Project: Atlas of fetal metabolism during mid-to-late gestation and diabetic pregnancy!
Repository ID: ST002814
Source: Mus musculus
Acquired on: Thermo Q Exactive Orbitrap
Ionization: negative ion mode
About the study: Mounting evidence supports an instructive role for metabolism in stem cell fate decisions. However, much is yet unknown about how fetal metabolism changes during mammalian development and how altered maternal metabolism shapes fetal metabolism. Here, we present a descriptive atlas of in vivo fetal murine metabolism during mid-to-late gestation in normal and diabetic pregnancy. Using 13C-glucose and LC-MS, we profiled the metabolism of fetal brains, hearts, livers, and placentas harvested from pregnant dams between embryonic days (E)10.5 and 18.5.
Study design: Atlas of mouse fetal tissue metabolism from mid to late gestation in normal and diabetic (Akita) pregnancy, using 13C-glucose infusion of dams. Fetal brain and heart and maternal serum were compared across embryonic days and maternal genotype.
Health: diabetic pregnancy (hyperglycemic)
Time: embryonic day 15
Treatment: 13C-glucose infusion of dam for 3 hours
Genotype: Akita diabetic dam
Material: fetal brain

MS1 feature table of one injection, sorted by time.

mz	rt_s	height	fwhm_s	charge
249.0869	127	3.9e4	25	-
182.9737	127	3.7e4	304	-
126.0003	131	3.5e4	32	-
569.2626	131	2.7e4	31	-
242.0060	134	1.1e5	19	-
237.0902	134	1.1e5	72	-
150.0026	134	1.0e5	22	-
206.0210	134	9.2e4	19	-
91.0205	134	9.0e4	31	-
178.0494	134	4.4e4	50	-
214.9867	134	4.4e4	22	-
156.0651	134	4.0e4	181	-
149.0193	134	3.8e4	9	-
244.1178	134	2.7e4	31	-
78.9571	134	2.2e4	22	-
186.1120	137	2.0e5	56	1
182.8986	137	9.2e4	16	-
171.1123	137	5.5e4	31	-
231.1339	137	3.3e4	50	-
349.1156	137	2.7e4	13	-
160.9478	137	2.0e4	104	-
166.0645	137	1.9e4	108	-
120.9919	140	1.3e5	19	-
121.0125	140	1.3e5	19	-
296.0810	140	1.1e5	34	-
232.1178	140	6.0e4	50	-
149.0261	140	6.0e4	34	-
121.0371	140	5.4e4	16	-
121.0100	140	5.3e4	35	-
118.0493	140	5.1e4	66	-
121.0213	140	3.8e4	28	-
271.0938	140	2.7e4	41	-
121.0350	140	2.4e4	31	-
206.1383	140	1.8e4	31	-
77.0379	143	4.5e4	31	-
99.0435	143	3.1e4	47	-
127.0497	143	2.7e4	44	-
116.0701	143	2.2e4	108	-
182.9412	143	1.7e4	41	-
157.0602	143	1.5e4	95	-
